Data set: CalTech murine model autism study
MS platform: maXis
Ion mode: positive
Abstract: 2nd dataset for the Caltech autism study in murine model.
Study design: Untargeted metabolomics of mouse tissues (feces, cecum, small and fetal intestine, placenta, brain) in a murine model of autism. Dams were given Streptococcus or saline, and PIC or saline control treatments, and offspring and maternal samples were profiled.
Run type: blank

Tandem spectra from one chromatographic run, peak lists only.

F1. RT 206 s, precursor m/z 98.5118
82.013 : 33.3
87.004 : 100.0
88.023 : 75.5
90.948 : 71.1
95.011 : 68.9

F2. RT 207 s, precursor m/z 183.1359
113.966 : 4.7
141.869 : 1.9
141.961 : 10.4
142.959 : 3.2
155.059 : 4.2
156.128 : 4.1
156.934 : 2.2
159.968 : 20.6
161.972 : 2.7
166.971 : 2.1
174.973 : 2.6
177.980 : 5.1
179.978 : 2.2
183.136 : 100.0

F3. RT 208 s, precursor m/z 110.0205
87.005 : 100.0
96.009 : 35.7
97.031 : 22.1
99.005 : 19.5
100.002 : 20.8

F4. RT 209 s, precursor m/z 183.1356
95.971 : 4.0
97.970 : 9.0
113.962 : 9.0
114.953 : 5.0
131.975 : 4.0
141.957 : 27.7
147.964 : 4.6
151.068 : 7.2
159.968 : 41.6
165.004 : 4.8
172.070 : 7.2
177.981 : 17.7
179.054 : 6.0
183.135 : 100.0

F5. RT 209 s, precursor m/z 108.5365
87.003 : 23.3
95.013 : 9.1
96.009 : 19.2
98.512 : 100.0
106.210 : 4.1

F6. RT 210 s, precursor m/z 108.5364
87.006 : 100.0
90.069 : 58.4
95.990 : 35.4
96.026 : 41.5

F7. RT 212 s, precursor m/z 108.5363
87.005 : 58.5
96.012 : 100.0
101.024 : 50.9

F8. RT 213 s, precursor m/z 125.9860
83.047 : 11.7
84.958 : 100.0
98.030 : 12.7
102.968 : 9.3
110.036 : 9.6
114.018 : 12.0
115.029 : 29.2
124.034 : 17.9

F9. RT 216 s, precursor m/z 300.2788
140.145 : 34.6
171.121 : 17.5
175.039 : 10.1
180.023 : 10.6
207.972 : 16.6
209.146 : 22.1
221.042 : 14.3
232.049 : 11.1
245.980 : 13.8
252.130 : 12.4
258.248 : 11.5
273.989 : 16.6
278.938 : 10.6
300.277 : 100.0

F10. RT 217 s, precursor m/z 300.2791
130.092 : 11.2
140.141 : 32.4
209.952 : 12.6
219.137 : 10.8
238.979 : 11.2
249.024 : 13.7
253.001 : 9.7
259.170 : 10.8
263.170 : 13.0
263.738 : 34.2
265.051 : 10.4
270.135 : 10.1
278.039 : 9.4
300.279 : 100.0

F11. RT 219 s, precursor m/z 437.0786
138.949 : 5.1
143.060 : 9.1
170.069 : 8.6
205.036 : 10.7
207.040 : 5.1
232.900 : 4.8
245.066 : 4.7
318.046 : 4.4
339.947 : 4.3
346.991 : 5.4
391.318 : 5.1
401.106 : 9.7
402.664 : 4.3
437.081 : 100.0

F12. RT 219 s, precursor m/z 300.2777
96.123 : 17.7
141.148 : 14.1
163.009 : 19.7
185.006 : 16.2
197.041 : 17.2
199.158 : 14.1
216.979 : 16.7
243.096 : 14.6
256.973 : 16.2
259.064 : 14.1
262.050 : 20.2
263.712 : 15.1
278.987 : 18.7
300.277 : 100.0

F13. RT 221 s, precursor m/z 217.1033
102.972 : 13.7
133.926 : 25.7
146.998 : 11.9
149.009 : 9.3
157.007 : 12.8
163.007 : 14.2
165.009 : 19.9
190.963 : 9.7
192.994 : 10.6
194.004 : 14.6
195.118 : 8.4
217.105 : 100.0

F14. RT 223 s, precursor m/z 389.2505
148.891 : 5.1
208.967 : 5.3
220.026 : 5.3
221.033 : 6.8
224.056 : 5.3
227.181 : 5.3
231.089 : 5.3
292.993 : 7.8
347.001 : 5.8
347.153 : 7.3
366.441 : 5.3
371.006 : 5.8
387.232 : 8.0
389.251 : 100.0

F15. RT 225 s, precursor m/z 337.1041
176.937 : 10.8
177.117 : 9.3
184.989 : 17.8
205.984 : 9.3
255.095 : 12.6
281.073 : 9.7
281.973 : 12.6
283.935 : 21.2
290.901 : 10.0
293.996 : 17.1
327.903 : 11.5
331.215 : 10.0
332.983 : 10.8
337.103 : 100.0

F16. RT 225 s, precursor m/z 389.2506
149.024 : 9.6
167.034 : 5.6
224.947 : 5.8
234.892 : 8.8
255.973 : 7.4
265.934 : 7.2
276.920 : 5.8
314.206 : 9.0
314.987 : 8.8
327.960 : 7.4
350.995 : 5.3
353.016 : 10.3
364.141 : 6.1
389.250 : 100.0

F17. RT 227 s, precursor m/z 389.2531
187.092 : 11.4
215.096 : 10.0
219.986 : 14.2
263.003 : 11.0
303.110 : 12.5
305.041 : 12.5
306.881 : 10.3
311.041 : 9.6
337.959 : 11.4
339.021 : 8.5
346.983 : 8.2
358.986 : 8.5
377.043 : 12.1
389.254 : 100.0

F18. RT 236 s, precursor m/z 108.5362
86.005 : 26.8
96.008 : 80.5
97.013 : 100.0
97.953 : 65.9

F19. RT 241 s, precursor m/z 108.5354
87.003 : 100.0
94.022 : 61.5
99.011 : 86.5

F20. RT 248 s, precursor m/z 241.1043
123.113 : 4.5
126.958 : 7.7
130.997 : 3.3
184.016 : 5.9
199.023 : 10.1
209.982 : 4.7
216.047 : 5.6
216.961 : 5.4
225.147 : 7.0
229.986 : 7.3
241.104 : 100.0

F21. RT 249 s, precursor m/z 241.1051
79.022 : 10.8
84.958 : 13.3
99.080 : 15.8
113.962 : 15.3
164.006 : 13.8
167.025 : 11.8
177.001 : 13.8
181.003 : 11.3
183.149 : 12.8
196.135 : 12.3
201.015 : 16.7
228.951 : 13.8
231.037 : 26.6
241.107 : 100.0

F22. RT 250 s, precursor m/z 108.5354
93.020 : 11.2
95.506 : 3.6
96.006 : 7.3
97.515 : 9.7
98.512 : 100.0
106.517 : 10.0
106.537 : 4.2

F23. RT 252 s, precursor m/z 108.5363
77.998 : 26.0
87.004 : 100.0
96.008 : 25.0
100.941 : 17.0

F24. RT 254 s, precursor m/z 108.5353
86.009 : 10.4
87.005 : 17.4
96.009 : 46.2
97.517 : 31.8
98.513 : 100.0
98.601 : 5.5

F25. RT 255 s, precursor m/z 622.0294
247.935 : 4.2
289.943 : 5.3
308.929 : 3.8
309.949 : 4.3
310.858 : 3.9
331.947 : 4.4
373.959 : 6.0
393.973 : 5.6
414.961 : 5.0
455.990 : 5.0
477.992 : 4.9
540.009 : 14.8
541.010 : 7.0
622.029 : 100.0

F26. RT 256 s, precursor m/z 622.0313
224.933 : 3.5
243.936 : 3.2
245.928 : 4.3
331.953 : 3.7
338.941 : 3.0
373.960 : 4.3
392.348 : 3.0
455.967 : 3.8
475.990 : 3.4
477.988 : 4.5
498.478 : 3.0
539.999 : 13.1
612.298 : 3.1
622.028 : 100.0

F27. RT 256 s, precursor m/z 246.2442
124.086 : 11.8
141.147 : 10.5
146.856 : 6.2
157.015 : 6.6
166.942 : 5.6
184.053 : 6.2
199.099 : 6.9
202.024 : 7.9
202.211 : 15.1
215.018 : 7.2
218.940 : 13.1
228.235 : 7.9
239.007 : 7.5
246.246 : 100.0

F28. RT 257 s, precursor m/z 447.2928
114.940 : 6.5
135.004 : 4.9
149.064 : 5.9
228.949 : 8.6
251.010 : 5.5
297.026 : 6.7
304.978 : 4.9
311.993 : 4.9
330.197 : 5.9
335.939 : 4.7
359.239 : 6.7
363.982 : 4.9
365.022 : 5.7
447.298 : 100.0

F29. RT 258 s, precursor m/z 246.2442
95.086 : 45.4
106.082 : 40.0
114.968 : 56.4
126.948 : 47.3
162.994 : 43.6
174.022 : 49.1
179.960 : 56.4
191.025 : 43.6
211.025 : 56.4
223.077 : 100.0
229.987 : 20.0

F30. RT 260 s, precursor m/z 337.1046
133.047 : 11.6
195.156 : 13.8
210.033 : 8.7
210.974 : 9.1
229.074 : 8.0
245.000 : 8.3
249.005 : 9.4
270.979 : 12.0
285.816 : 8.3
301.962 : 11.2
307.948 : 9.8
331.206 : 10.5
335.164 : 9.8
337.105 : 100.0

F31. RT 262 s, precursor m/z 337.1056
99.079 : 6.8
144.006 : 7.3
227.003 : 8.1
256.007 : 6.8
258.971 : 8.1
271.080 : 7.8
274.937 : 10.2
281.972 : 8.6
283.011 : 8.1
289.993 : 7.8
295.003 : 6.0
309.146 : 13.3
331.216 : 7.3
337.107 : 100.0

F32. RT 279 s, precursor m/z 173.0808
132.002 : 30.0
148.156 : 12.7
149.940 : 27.3
150.016 : 100.0
151.944 : 8.6
155.990 : 8.2

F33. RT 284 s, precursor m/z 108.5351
86.999 : 27.7
87.012 : 36.2
99.011 : 100.0

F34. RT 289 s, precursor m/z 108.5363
86.011 : 15.6
95.993 : 18.3
96.532 : 15.1
97.513 : 10.1
98.510 : 100.0
105.515 : 10.1

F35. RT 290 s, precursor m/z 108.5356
86.006 : 43.1
87.005 : 100.0
95.008 : 43.1
96.009 : 91.4

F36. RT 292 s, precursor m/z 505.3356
148.999 : 2.8
222.243 : 3.9
226.743 : 2.9
251.956 : 3.1
254.982 : 2.9
266.957 : 2.5
278.225 : 2.5
349.905 : 3.2
382.971 : 3.5
397.058 : 3.5
427.516 : 3.5
432.295 : 2.6
489.006 : 2.7
505.337 : 100.0

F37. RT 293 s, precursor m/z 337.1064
126.126 : 12.8
141.091 : 8.6
169.103 : 8.3
192.004 : 9.7
198.999 : 11.1
247.993 : 10.0
256.027 : 9.3
265.769 : 10.0
281.973 : 16.6
300.979 : 10.4
302.117 : 15.2
319.974 : 11.8
321.230 : 9.7
337.105 : 100.0

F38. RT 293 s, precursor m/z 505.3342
80.946 : 6.2
154.017 : 6.2
209.225 : 6.7
316.022 : 7.9
329.053 : 7.2
419.491 : 7.0
422.461 : 9.6
423.980 : 6.5
430.737 : 10.6
431.012 : 6.2
476.043 : 6.0
502.088 : 11.8
502.470 : 11.1
505.335 : 100.0

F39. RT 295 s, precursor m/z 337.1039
104.909 : 79.5
121.979 : 76.9
125.096 : 71.8
186.847 : 66.7
218.921 : 69.2
219.932 : 71.8
223.052 : 89.7
227.055 : 89.7
244.917 : 94.9
265.182 : 71.8
273.021 : 100.0
274.932 : 87.2
278.152 : 71.8
284.917 : 64.1

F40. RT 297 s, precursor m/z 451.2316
183.066 : 11.5
201.996 : 8.6
205.997 : 7.8
244.002 : 9.3
245.019 : 6.9
250.941 : 7.1
299.123 : 6.4
326.173 : 6.6
327.074 : 8.8
366.154 : 8.3
403.667 : 6.4
423.358 : 6.6
441.906 : 6.4
451.232 : 100.0

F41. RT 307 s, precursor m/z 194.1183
107.049 : 13.0
125.964 : 8.8
130.998 : 9.3
133.084 : 9.3
135.046 : 20.5
136.045 : 9.8
153.067 : 11.2
164.974 : 9.8
167.001 : 10.7
170.016 : 14.9
179.987 : 14.0
188.989 : 14.4
190.952 : 25.1
194.120 : 100.0

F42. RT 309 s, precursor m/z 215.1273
105.055 : 100.0
123.065 : 35.7
134.886 : 11.2
149.942 : 11.2
151.937 : 10.4
154.066 : 12.0
167.951 : 14.1
175.096 : 14.9
192.980 : 10.4
193.084 : 14.9
202.116 : 10.4
204.015 : 9.5
211.016 : 11.2
212.136 : 13.3

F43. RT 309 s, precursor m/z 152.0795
97.991 : 19.8
109.047 : 14.6
113.049 : 17.7
118.035 : 21.9
119.004 : 13.5
119.015 : 19.3
124.013 : 16.1
125.894 : 26.0
129.064 : 100.0
132.042 : 22.9
138.068 : 43.8
141.073 : 45.8
148.053 : 22.9
152.078 : 43.2

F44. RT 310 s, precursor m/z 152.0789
92.017 : 28.7
120.058 : 19.2
122.019 : 18.6
128.015 : 23.4
128.989 : 19.8
129.063 : 38.9
132.034 : 35.3
133.062 : 23.4
133.086 : 19.2
138.019 : 16.8
138.071 : 32.9
149.064 : 18.0
150.079 : 100.0
152.080 : 81.4

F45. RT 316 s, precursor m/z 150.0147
90.898 : 5.1
115.071 : 8.9
122.024 : 12.2
124.056 : 15.9
128.989 : 16.8
132.008 : 26.2
133.923 : 7.5
137.991 : 17.8
138.020 : 5.1
142.985 : 12.2
146.997 : 9.3
150.015 : 100.0

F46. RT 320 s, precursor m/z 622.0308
135.004 : 3.7
170.960 : 4.3
212.914 : 6.7
310.722 : 5.0
331.960 : 5.9
373.967 : 6.2
377.920 : 4.2
393.972 : 6.0
396.971 : 4.3
477.980 : 5.9
478.995 : 5.9
497.216 : 4.0
540.009 : 13.6
622.029 : 100.0

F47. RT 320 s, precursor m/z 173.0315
105.039 : 11.0
113.089 : 5.5
122.018 : 9.6
131.926 : 14.6
132.006 : 10.0
147.042 : 13.2
149.944 : 11.9
150.014 : 100.0
155.071 : 11.9
167.952 : 13.2

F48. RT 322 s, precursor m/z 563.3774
208.031 : 4.0
278.998 : 6.4
306.150 : 4.4
309.373 : 4.1
341.739 : 4.0
372.157 : 3.7
394.241 : 4.2
446.969 : 3.8
469.883 : 3.7
489.379 : 4.1
507.501 : 3.8
528.487 : 4.0
543.512 : 4.8
563.377 : 100.0

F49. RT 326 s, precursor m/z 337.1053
149.008 : 7.8
164.991 : 9.2
166.968 : 9.5
174.959 : 7.4
192.983 : 11.0
238.147 : 8.1
238.975 : 12.4
265.070 : 7.8
276.001 : 8.1
294.895 : 8.8
298.294 : 7.8
311.002 : 8.1
319.927 : 8.1
337.106 : 100.0

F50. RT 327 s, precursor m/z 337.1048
125.026 : 11.6
167.028 : 13.0
183.990 : 12.6
214.934 : 10.5
222.155 : 11.6
238.882 : 9.7
251.086 : 10.1
283.028 : 11.9
296.673 : 9.7
307.739 : 11.9
309.263 : 11.6
319.257 : 14.1
332.223 : 9.7
337.106 : 100.0

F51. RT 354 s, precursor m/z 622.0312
170.997 : 3.6
182.970 : 4.3
194.987 : 3.4
247.934 : 4.6
269.940 : 3.4
274.937 : 3.8
287.939 : 3.3
393.973 : 5.3
437.085 : 3.4
455.991 : 3.4
477.995 : 3.4
532.983 : 3.6
540.003 : 4.2
622.026 : 100.0

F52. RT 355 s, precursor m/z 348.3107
104.076 : 6.6
134.015 : 3.2
165.945 : 3.5
170.858 : 4.2
193.992 : 8.1
218.919 : 3.5
225.215 : 4.0
232.922 : 3.5
256.263 : 10.8
257.091 : 4.5
257.266 : 7.4
268.926 : 4.0
300.291 : 9.8
348.309 : 100.0

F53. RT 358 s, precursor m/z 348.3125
88.074 : 6.1
166.111 : 22.7
172.950 : 7.3
206.982 : 5.9
247.944 : 9.0
250.948 : 5.9
256.271 : 11.5
260.990 : 8.3
261.137 : 6.4
300.295 : 9.5
303.929 : 10.0
309.988 : 6.1
311.002 : 6.4
348.309 : 100.0

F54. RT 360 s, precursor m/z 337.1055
119.004 : 9.9
156.936 : 11.3
165.968 : 9.0
187.928 : 11.0
209.038 : 8.4
221.151 : 10.2
238.972 : 7.2
248.000 : 7.5
291.008 : 11.0
292.883 : 9.6
292.919 : 8.1
293.169 : 6.9
313.220 : 10.4
337.104 : 100.0

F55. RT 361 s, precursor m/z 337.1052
176.998 : 6.7
188.947 : 8.2
196.980 : 6.7
198.048 : 5.7
204.030 : 5.2
231.969 : 8.4
269.049 : 4.9
276.967 : 7.7
299.183 : 10.2
315.302 : 6.9
317.056 : 5.7
331.229 : 6.4
331.925 : 5.9
337.101 : 100.0

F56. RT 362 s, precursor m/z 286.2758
95.083 : 13.2
184.926 : 12.8
184.985 : 8.5
221.976 : 9.3
226.224 : 9.7
238.975 : 9.3
249.024 : 9.7
265.025 : 8.9
268.229 : 10.1
268.266 : 68.6
269.267 : 19.0
270.283 : 9.7
275.000 : 13.2
286.279 : 100.0

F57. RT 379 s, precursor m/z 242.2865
117.059 : 32.8
128.977 : 36.1
169.023 : 34.4
170.910 : 39.4
188.071 : 42.6
191.021 : 100.0
223.202 : 27.9
224.028 : 52.5

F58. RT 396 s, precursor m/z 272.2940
129.017 : 9.9
171.037 : 9.9
193.977 : 8.1
197.095 : 12.1
211.948 : 14.8
217.022 : 8.1
222.938 : 12.1
223.064 : 13.0
223.965 : 9.9
224.971 : 10.8
229.074 : 9.4
266.000 : 14.8
272.297 : 100.0

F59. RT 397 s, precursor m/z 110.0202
77.998 : 61.5
87.004 : 53.9
88.005 : 53.9
88.023 : 100.0
90.022 : 46.1
90.937 : 30.8
96.008 : 55.8
97.028 : 44.2
99.014 : 75.0

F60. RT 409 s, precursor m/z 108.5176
87.010 : 13.2
89.509 : 17.7
97.508 : 12.3
98.512 : 100.0
104.035 : 14.7
105.015 : 12.3
